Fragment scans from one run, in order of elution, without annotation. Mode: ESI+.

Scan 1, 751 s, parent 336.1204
> 20 %: 336.1207
5–20 %: 289.8809,271.8701,227.8805,245.8909
≤ 5 %: 117.9460,308.0891,199.8859,163.9516,294.8863,135.9562,99.9357,121.9663,209.8700,145.9408,312.8958,225.8732,243.8773

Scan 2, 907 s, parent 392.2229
> 20 %: 328.1806,346.1912,310.1697
5–20 %: 308.1542
≤ 5 %: 351.1986,326.1649,364.2010

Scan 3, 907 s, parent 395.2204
> 20 %: 331.1780,174.9901,173.0108,189.0057,313.1671,349.1886,158.9951,170.9952,116.9723,185.0108,177.0057
5–20 %: 116.9847,354.1954,203.0213,145.0158,199.0263,187.0268,131.0005

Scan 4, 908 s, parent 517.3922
> 20 %: 229.0016,517.3928,214.9859,448.1689,430.1581,213.0067,453.1747
5–20 %: 257.0329,247.0121,230.9810,255.0534,232.9967,410.1324,471.1850,328.1814,412.1483,239.0586,197.0117

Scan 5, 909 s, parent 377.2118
> 20 %: 336.1856,354.1966
5–20 %: 336.1255,334.1700,313.2048
≤ 5 %: 331.2165,377.2123,312.8626

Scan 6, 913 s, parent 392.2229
> 20 %: 328.1807,346.1912,310.1698
5–20 %: 308.1534,351.1964,326.1645
≤ 5 %: 149.0238,306.1379

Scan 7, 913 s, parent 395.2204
> 20 %: 331.1780,189.0058,174.9902,173.0107,313.1667,349.1888,158.9953,170.9954,185.0111,116.9723,116.9848,177.0062
5–20 %: 131.0004,209.0834,187.0267,145.0159,181.0521,167.0365

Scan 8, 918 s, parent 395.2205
> 20 %: 331.1774,173.0104,189.0056,349.1887,174.9903,313.1669,158.9947,185.0105,116.9849
5–20 %: 170.9951,203.0215,177.0061,116.9723,209.0835,145.0159,199.0268,143.0006,156.9792

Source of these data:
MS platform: Q Exactive
Sample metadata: run type: pooled QC
Study: Siderophore Standard Mixture with mixed metal additions (Cu,Zn,Fe,Ni,Co,Mn)
Repository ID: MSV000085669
